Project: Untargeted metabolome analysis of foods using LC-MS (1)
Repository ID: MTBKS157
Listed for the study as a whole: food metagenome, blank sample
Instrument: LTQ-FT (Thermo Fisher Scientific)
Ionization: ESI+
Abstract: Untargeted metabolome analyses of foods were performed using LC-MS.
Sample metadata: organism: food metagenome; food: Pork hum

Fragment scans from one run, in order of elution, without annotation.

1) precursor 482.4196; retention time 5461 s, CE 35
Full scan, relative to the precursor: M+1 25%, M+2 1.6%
(157.029 319)
(163.016 320)
(209.119 327)
(241.219 383)
(269.204 691)
(283.094 539)
(297.222 999)
(311.184 802)
(312.141 331)
(321.366 666)
(325.292 530)
(339.251 635)
(340.173 262)
(353.267 467)
(354.254 286)
(367.247 324)
(423.329 776)
(424.390 449)

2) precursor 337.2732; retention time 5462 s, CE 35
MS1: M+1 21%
(135.081 29)
(135.905 47)
(149.103 42)
(153.166 55)
(165.114 70)
(167.197 33)
(169.118 25)
(176.871 59)
(194.815 40)
(196.901 30)
(227.255 83)
(243.289 273)
(261.185 907)
(263.108 999)
(263.796 87)
(264.901 64)
(279.268 64)
(319.303 191)

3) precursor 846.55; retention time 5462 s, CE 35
(331.178 311)
(391.194 666)
(438.369 196)
(469.173 253)
(478.669 109)
(502.181 160)
(517.547 162)
(545.567 121)
(606.793 451)
(609.407 216)
(620.888 341)
(646.422 619)
(703.690 501)
(706.556 947)
(746.702 428)
(752.613 427)
(810.568 659)
(828.518 999)

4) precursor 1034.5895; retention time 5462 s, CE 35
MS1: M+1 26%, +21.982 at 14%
(395.822 288)
(476.670 390)
(948.507 999)

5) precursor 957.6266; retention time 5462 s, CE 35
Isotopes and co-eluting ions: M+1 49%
(297.802 187)
(515.483 999)
(739.628 211)
(897.549 364)
(898.801 147)
(939.741 186)

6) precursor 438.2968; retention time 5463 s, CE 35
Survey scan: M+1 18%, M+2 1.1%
(284.315 267)
(285.329 107)
(420.310 999)
(421.336 459)

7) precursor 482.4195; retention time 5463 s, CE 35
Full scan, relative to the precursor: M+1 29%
(181.060 280)
(191.107 260)
(195.165 300)
(241.201 348)
(255.210 489)
(269.084 615)
(283.278 730)
(297.163 789)
(321.319 999)
(322.282 551)
(325.201 451)
(326.260 306)
(339.207 657)
(340.285 302)
(353.177 414)
(423.299 674)
(424.308 627)
(465.297 434)

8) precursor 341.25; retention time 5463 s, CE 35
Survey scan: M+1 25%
(143.114 23)
(187.161 25)
(323.349 999)

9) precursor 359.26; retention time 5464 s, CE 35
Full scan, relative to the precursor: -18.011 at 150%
(121.008 28)
(179.136 46)
(187.063 111)
(191.213 31)
(225.199 23)
(233.042 26)
(265.132 74)
(266.730 82)
(315.211 33)
(341.423 999)
(342.314 97)

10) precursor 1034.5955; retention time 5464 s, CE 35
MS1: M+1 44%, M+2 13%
(488.459 999)
(691.281 288)

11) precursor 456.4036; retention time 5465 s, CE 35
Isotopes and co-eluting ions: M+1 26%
(147.077 21)
(295.199 236)
(313.242 41)
(397.426 999)

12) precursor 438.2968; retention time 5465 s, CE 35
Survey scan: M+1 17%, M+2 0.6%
(284.310 231)
(420.341 999)
(421.325 476)

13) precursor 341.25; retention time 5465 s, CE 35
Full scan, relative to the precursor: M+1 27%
(142.959 26)
(168.981 22)
(187.070 23)
(211.131 24)
(247.113 29)
(295.229 26)
(305.317 60)
(323.352 999)

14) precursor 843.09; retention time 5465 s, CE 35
(273.274 464)
(420.186 240)
(421.250 327)
(438.314 284)
(482.404 818)
(605.718 681)
(641.123 76)
(763.459 772)
(786.184 817)
(806.412 440)
(824.459 999)

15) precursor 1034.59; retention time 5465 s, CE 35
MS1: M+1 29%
(865.954 999)

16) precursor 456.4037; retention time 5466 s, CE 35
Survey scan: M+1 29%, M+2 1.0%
(178.816 31)
(277.227 31)
(295.230 255)
(397.380 999)

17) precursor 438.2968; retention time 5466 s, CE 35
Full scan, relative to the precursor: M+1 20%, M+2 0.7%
(266.282 47)
(267.323 32)
(284.310 298)
(396.106 30)
(420.351 997)
(421.362 999)

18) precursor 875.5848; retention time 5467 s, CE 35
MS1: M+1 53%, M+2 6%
(339.279 174)
(420.183 999)
(438.126 933)

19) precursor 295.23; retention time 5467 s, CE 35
(277.209 999)

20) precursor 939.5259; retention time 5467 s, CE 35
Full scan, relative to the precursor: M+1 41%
(391.842 272)
(535.599 677)
(561.199 423)
(615.606 680)
(757.500 528)
(809.576 441)
(878.473 925)
(896.353 950)
(922.294 999)

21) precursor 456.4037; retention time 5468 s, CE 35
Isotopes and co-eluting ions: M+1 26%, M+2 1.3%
(180.841 27)
(277.063 53)
(295.162 314)
(313.366 58)
(397.303 999)
(447.391 24)

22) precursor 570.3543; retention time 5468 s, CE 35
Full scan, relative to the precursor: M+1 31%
(183.977 118)
(552.422 999)

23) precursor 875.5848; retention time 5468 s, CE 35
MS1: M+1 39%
(311.027 96)
(355.172 253)
(371.198 100)
(420.507 125)
(438.318 999)
(469.465 36)
(635.447 379)
(661.114 291)
(667.644 309)
(692.025 32)
(794.383 107)
(856.569 279)
(857.461 900)
(867.242 170)

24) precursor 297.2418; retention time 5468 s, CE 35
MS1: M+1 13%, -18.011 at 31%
(138.874 22)
(197.202 36)
(203.190 24)
(239.121 86)
(255.013 45)
(261.246 29)
(279.268 999)

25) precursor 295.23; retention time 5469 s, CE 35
(277.171 999)

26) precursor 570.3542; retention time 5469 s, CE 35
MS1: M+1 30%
(184.021 103)
(552.488 999)

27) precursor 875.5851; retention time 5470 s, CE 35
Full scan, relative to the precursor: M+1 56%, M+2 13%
(274.844 289)
(438.122 683)
(751.350 999)
(768.214 484)
(778.492 456)
(842.566 825)

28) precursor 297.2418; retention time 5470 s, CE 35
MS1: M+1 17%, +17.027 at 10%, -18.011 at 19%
(152.975 21)
(197.181 22)
(203.234 21)
(237.119 31)
(239.137 84)
(261.063 32)
(279.150 999)

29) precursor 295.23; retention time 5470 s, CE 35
(277.203 999)

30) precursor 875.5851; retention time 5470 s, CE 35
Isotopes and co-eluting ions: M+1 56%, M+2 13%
(439.059 87)
(683.544 999)
(724.498 234)
(751.761 219)

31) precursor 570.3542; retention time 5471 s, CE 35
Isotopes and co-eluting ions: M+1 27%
(184.067 91)
(552.454 999)

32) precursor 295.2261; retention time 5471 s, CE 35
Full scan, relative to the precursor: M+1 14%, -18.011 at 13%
(139.159 39)
(227.224 45)
(237.299 48)
(239.167 95)
(255.154 29)
(277.212 25)
(279.194 999)
(280.291 35)

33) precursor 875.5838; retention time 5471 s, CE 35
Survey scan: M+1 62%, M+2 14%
(421.262 168)
(438.298 367)
(439.363 159)
(679.413 215)
(785.883 90)
(797.408 179)
(827.148 152)
(848.741 339)
(858.545 999)

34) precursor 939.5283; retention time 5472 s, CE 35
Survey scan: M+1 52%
(467.557 229)
(495.508 343)
(724.520 670)
(777.738 999)
(858.845 533)
(896.436 442)

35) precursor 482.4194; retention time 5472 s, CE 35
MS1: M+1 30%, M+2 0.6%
(209.211 237)
(238.208 151)
(270.139 464)
(283.247 246)
(284.095 204)
(297.289 127)
(298.269 349)
(311.105 173)
(312.262 363)
(321.656 295)
(322.376 602)
(325.360 154)
(326.339 281)
(340.334 279)
(354.363 212)
(423.276 230)
(424.431 999)
(425.679 245)

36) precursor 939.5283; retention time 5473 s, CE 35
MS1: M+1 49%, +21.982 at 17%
(328.073 365)
(513.936 304)
(574.801 271)
(649.378 663)
(776.985 999)
(878.580 584)

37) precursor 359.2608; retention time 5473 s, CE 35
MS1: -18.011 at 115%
(120.960 38)
(233.040 46)
(247.290 43)
(251.198 266)
(265.274 112)
(341.338 999)

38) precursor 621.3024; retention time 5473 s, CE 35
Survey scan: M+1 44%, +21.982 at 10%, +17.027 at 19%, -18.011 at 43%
(185.870 186)
(232.837 250)
(256.020 367)
(344.083 209)
(362.398 999)
(409.748 163)
(448.210 82)
(485.913 697)
(489.019 69)
(491.234 148)
(510.127 300)
(547.373 590)
(551.288 199)
(566.654 274)
(576.122 287)
(585.819 733)
(603.596 287)
(604.304 347)

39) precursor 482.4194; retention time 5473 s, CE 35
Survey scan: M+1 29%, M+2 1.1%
(220.273 272)
(255.141 272)
(269.250 299)
(283.323 221)
(284.186 439)
(297.183 245)
(303.200 345)
(311.020 221)
(312.329 208)
(322.275 628)
(326.207 344)
(340.285 437)
(368.359 309)
(423.294 999)
(424.401 321)
(425.236 245)
(453.232 267)
(466.245 598)

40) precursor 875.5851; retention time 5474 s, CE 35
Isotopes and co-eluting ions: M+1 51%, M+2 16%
(318.332 677)
(420.668 133)
(438.341 999)
(439.084 696)
(595.654 171)
(722.013 353)

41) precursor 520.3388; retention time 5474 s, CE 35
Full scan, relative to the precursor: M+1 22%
(183.971 223)
(184.967 21)
(353.188 21)
(502.428 999)
(503.344 27)

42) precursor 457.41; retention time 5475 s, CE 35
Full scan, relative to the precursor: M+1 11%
(137.109 23)
(278.284 21)
(295.160 224)
(296.159 73)
(397.340 999)
(398.308 367)
(439.339 37)

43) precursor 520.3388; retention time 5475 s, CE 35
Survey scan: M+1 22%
(183.999 161)
(185.169 57)
(303.024 38)
(502.379 317)
(503.425 999)

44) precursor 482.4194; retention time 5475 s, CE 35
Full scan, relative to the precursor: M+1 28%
(194.988 92)
(206.211 241)
(219.244 182)
(223.005 97)
(263.106 107)
(270.336 136)
(283.137 95)
(284.190 215)
(310.839 364)
(313.249 268)
(322.392 130)
(327.673 91)
(340.253 199)
(423.311 999)
(424.508 419)
(433.270 325)
(441.038 101)
(466.220 246)

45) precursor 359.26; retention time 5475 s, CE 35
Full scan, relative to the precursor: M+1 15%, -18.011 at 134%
(150.852 39)
(190.833 37)
(205.219 27)
(251.268 155)
(325.404 38)
(341.398 999)

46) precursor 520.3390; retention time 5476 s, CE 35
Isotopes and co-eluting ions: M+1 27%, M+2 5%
(184.054 212)
(502.371 999)

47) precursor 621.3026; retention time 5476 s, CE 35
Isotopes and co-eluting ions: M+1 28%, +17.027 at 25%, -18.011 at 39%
(193.160 31)
(201.209 35)
(269.276 231)
(283.217 101)
(284.901 73)
(317.062 90)
(361.445 999)
(376.430 76)
(443.367 30)
(444.052 121)
(477.426 32)
(547.203 31)
(560.893 28)
(574.726 44)
(575.784 36)
(577.636 203)
(603.258 644)
(604.657 107)

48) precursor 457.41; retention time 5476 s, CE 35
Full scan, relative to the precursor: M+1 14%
(140.976 39)
(153.960 72)
(180.082 76)
(195.054 34)
(229.280 24)
(278.274 59)
(295.232 258)
(296.083 189)
(355.394 60)
(376.824 22)
(397.273 999)
(398.363 510)
(439.333 92)

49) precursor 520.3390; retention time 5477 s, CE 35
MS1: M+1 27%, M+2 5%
(162.075 61)
(184.067 293)
(279.159 33)
(350.163 47)
(380.319 40)
(381.432 37)
(476.284 31)
(502.485 456)
(503.447 999)
(504.164 60)
(504.909 28)

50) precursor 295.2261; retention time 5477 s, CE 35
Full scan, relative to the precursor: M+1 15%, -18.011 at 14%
(278.217 999)

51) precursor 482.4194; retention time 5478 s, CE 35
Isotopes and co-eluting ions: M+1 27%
(156.846 257)
(177.055 189)
(191.235 211)
(209.246 153)
(213.024 172)
(223.216 272)
(240.995 352)
(251.306 200)
(255.103 567)
(269.187 891)
(283.203 753)
(297.228 895)
(311.201 895)
(325.331 786)
(339.251 244)
(353.235 441)
(367.252 362)
(423.347 999)

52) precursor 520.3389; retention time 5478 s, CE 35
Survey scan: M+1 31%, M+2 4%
(183.867 130)
(258.201 22)
(502.478 999)

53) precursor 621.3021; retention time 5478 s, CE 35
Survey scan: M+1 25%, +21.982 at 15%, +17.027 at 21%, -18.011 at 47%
(269.292 170)
(309.063 140)
(317.363 25)
(331.392 74)
(333.128 50)
(348.895 22)
(361.328 999)
(380.017 75)
(450.670 26)
(480.458 38)
(492.072 39)
(527.163 106)
(529.274 39)
(539.580 72)
(562.488 32)
(585.054 61)
(603.640 467)

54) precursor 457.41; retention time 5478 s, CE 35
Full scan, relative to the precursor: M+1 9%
(277.326 46)
(295.111 228)
(296.322 52)
(397.337 999)
(398.442 319)

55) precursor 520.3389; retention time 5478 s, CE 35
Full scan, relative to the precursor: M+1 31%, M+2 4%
(184.060 219)
(277.128 20)
(401.164 57)
(433.279 21)
(502.500 999)
(503.499 774)

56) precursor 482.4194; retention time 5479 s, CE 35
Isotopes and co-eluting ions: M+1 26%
(149.105 183)
(157.137 369)
(167.086 219)
(195.141 205)
(219.196 305)
(227.053 307)
(241.293 295)
(255.202 372)
(269.246 620)
(283.275 977)
(297.149 643)
(311.344 562)
(321.390 999)
(325.366 638)
(339.223 472)
(353.365 523)
(367.297 430)
(423.326 752)

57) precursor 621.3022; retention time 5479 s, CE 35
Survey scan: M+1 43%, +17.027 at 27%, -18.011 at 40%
(267.140 50)
(269.174 50)
(271.060 103)
(317.244 57)
(335.230 51)
(361.340 773)
(429.498 32)
(452.714 132)
(558.536 76)
(563.289 214)
(575.806 31)
(603.290 999)
(604.518 142)

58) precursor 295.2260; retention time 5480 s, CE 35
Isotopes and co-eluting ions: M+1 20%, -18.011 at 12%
(278.241 999)

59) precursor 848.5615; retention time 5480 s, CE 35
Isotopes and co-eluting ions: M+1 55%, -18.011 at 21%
(249.249 269)
(325.090 101)
(575.471 411)
(622.632 335)
(631.323 64)
(672.367 121)
(690.242 527)
(730.391 263)
(812.981 230)
(830.575 999)

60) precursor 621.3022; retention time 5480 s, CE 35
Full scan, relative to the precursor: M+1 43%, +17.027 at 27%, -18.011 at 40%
(229.216 267)
(288.319 140)
(313.286 178)
(339.163 211)
(361.279 191)
(362.369 886)
(473.159 249)
(529.812 250)
(532.582 173)
(563.711 178)
(565.254 191)
(567.376 129)
(573.509 251)
(578.236 195)
(585.938 729)
(589.058 519)
(603.664 999)
(605.263 247)

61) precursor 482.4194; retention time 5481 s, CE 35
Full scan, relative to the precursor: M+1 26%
(153.057 137)
(181.016 333)
(195.135 102)
(223.181 220)
(241.005 137)
(255.188 694)
(269.140 439)
(279.261 113)
(283.273 314)
(297.112 498)
(303.315 430)
(311.267 619)
(321.401 999)
(325.348 539)
(339.198 462)
(353.230 491)
(367.221 287)
(423.440 355)

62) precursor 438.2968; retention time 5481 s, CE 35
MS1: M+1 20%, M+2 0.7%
(284.352 368)
(395.210 38)
(420.318 999)

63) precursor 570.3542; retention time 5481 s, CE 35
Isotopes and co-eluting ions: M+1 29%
(183.993 180)
(552.428 999)
(553.423 502)

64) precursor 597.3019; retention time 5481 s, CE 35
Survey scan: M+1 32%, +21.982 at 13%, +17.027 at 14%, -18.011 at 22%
(312.197 78)
(317.127 66)
(334.958 221)
(337.228 999)
(397.194 54)
(416.385 405)
(456.178 31)
(533.558 104)
(553.155 20)
(561.015 343)
(566.879 63)
(569.716 262)
(579.390 463)
(581.696 192)

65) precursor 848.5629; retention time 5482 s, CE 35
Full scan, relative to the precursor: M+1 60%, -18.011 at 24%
(473.523 55)
(549.576 65)
(551.899 74)
(595.574 74)
(665.450 54)
(690.509 767)
(712.409 97)
(730.530 144)
(743.302 55)
(752.196 109)
(794.523 287)
(812.064 77)
(812.670 461)
(819.751 119)
(829.855 519)
(830.594 999)
(831.693 90)
(848.562 61)

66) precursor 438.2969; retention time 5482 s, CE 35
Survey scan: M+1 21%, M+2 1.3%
(284.297 256)
(420.308 999)

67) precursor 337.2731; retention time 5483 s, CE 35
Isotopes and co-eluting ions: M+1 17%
(108.909 24)
(163.116 43)
(165.144 29)
(177.155 35)
(179.112 42)
(195.153 22)
(205.201 21)
(243.165 301)
(245.146 76)
(261.216 999)
(263.135 376)
(279.294 295)
(281.170 25)
(319.327 410)

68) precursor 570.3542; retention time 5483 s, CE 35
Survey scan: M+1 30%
(184.041 103)
(552.481 999)
(553.436 328)

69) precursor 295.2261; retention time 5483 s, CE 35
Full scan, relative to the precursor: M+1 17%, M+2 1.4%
(277.244 102)
(278.194 999)

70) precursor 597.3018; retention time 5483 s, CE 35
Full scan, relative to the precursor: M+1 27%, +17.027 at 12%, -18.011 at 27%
(246.028 121)
(337.238 999)
(359.395 133)
(463.467 167)
(484.474 57)
(536.634 155)
(548.439 103)
(561.457 530)
(565.333 77)
(579.143 538)
(579.950 248)
(582.361 207)
(583.516 193)

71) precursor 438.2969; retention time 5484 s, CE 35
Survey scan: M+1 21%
(266.306 52)
(284.316 251)
(395.154 27)
(420.320 999)

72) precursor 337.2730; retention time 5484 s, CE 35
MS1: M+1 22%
(135.040 20)
(147.049 22)
(165.121 37)
(177.203 61)
(181.124 48)
(187.116 21)
(233.136 32)
(243.289 314)
(245.212 112)
(261.271 999)
(263.265 476)
(267.033 31)
(279.233 261)
(280.999 35)
(295.254 70)
(301.347 62)
(319.316 396)

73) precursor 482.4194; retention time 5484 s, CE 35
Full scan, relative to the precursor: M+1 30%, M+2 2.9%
(144.038 442)
(167.137 342)
(191.977 488)
(226.907 339)
(241.154 380)
(255.224 841)
(284.251 466)
(297.125 582)
(303.282 385)
(311.295 412)
(321.342 786)
(322.352 438)
(325.296 972)
(353.407 459)
(368.336 312)
(381.280 420)
(423.351 316)
(424.488 999)

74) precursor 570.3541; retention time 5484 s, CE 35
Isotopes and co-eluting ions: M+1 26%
(184.076 144)
(319.159 22)
(537.516 25)
(552.472 999)
(553.450 951)
